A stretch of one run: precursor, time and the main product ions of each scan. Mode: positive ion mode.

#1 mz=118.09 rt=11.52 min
'100.1124' '24', '101.0599' '1', '118.0864' '100'

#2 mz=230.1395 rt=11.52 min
'107.0608' '2', '124.0870' '2', '148.0868' '13', '172.0867' '2', '189.1133' '11', '213.1130' '2', '230.1398' '100'

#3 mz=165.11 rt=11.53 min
'107.0606' '32', '124.0870' '26', '148.0868' '70', '165.1134' '100'

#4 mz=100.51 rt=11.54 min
'100.0508' '2', '100.0761' '100', '100.1124' '35', '100.9570' '29'

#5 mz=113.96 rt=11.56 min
'100.0060' '19', '108.9582' '3', '113.9639' '100'

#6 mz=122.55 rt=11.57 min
'100.0246' '100', '118.0356' '10'

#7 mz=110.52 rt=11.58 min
'102.9566' '63', '106.0148' '100', '108.5178' '64'

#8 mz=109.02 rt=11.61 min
'109.0651' '44', '109.0763' '99', '109.1014' '100'

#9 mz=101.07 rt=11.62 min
'100.9571' '5', '100.9801' '3', '101.0606' '22', '101.0713' '100', '101.0793' '42', '101.1161' '3'

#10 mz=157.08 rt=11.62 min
'113.9639' '5', '115.9644' '100', '126.9555' '19', '133.9501' '10', '133.9762' '16', '144.9656' '7', '157.0836' '46'

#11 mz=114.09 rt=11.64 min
'100.0068' '2', '108.9583' '2', '114.0915' '100'

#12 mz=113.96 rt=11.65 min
'113.9639' '79', '114.0916' '100'

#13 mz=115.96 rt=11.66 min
'113.9637' '100'

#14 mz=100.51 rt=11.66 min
'100.0760' '100', '100.1123' '1', '100.9570' '3'

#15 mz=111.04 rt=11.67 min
'102.9563' '32', '106.0150' '38', '111.0439' '100'

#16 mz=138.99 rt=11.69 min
'113.9639' '17', '115.9703' '100', '116.9721' '20', '121.0285' '9', '121.1015' '5'

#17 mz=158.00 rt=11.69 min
'106.9922' '75', '111.9686' '11', '125.0026' '100', '158.0034' '5'

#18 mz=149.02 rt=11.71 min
'105.0337' '18', '107.9507' '27', '115.9702' '4', '121.0285' '17', '121.1010' '2', '121.9662' '2', '125.9611' '17', '130.9664' '45', '131.0491' '6', '138.9859' '2', '149.0233' '100'

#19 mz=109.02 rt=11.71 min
'109.0653' '45', '109.0764' '23', '109.1014' '100'

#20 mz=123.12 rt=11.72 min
'100.0245' '22', '105.0337' '5', '116.9665' '28', '117.9662' '85', '123.1169' '100'

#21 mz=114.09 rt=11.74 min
'108.9587' '2', '114.0915' '100'

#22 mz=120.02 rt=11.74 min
'102.0134' '13', '102.0917' '13', '114.9710' '89', '120.0237' '100'

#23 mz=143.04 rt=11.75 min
'101.9507' '4', '102.0134' '16', '113.9640' '16', '114.9664' '31', '116.9665' '6', '117.9663' '11', '120.0237' '100', '125.0964' '6', '132.9766' '9'

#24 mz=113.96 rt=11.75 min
'108.9587' '2', '113.9639' '100'

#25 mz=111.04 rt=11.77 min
'102.9570' '100'

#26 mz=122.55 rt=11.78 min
'100.0247' '7', '116.9664' '100', '117.9662' '47'

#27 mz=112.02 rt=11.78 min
'100.9570' '61', '106.9634' '100'

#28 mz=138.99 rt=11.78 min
'113.9639' '10', '115.9702' '100', '116.9724' '4', '121.0287' '6'

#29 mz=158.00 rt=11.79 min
'106.9922' '79', '111.9686' '18', '125.0026' '100', '158.0031' '4'

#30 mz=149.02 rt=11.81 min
'105.0338' '21', '107.9507' '25', '115.9701' '6', '121.0285' '17', '121.1013' '3', '125.9610' '14', '130.9664' '46', '131.0491' '7', '138.9857' '4', '149.0233' '100'

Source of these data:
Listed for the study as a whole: Homo sapiens, Felis catus
MS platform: qExactive
Extract: 70% methanol swab extract
Method: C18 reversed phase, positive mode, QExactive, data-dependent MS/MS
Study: Fermentation Festival Samples GNPS
Accession: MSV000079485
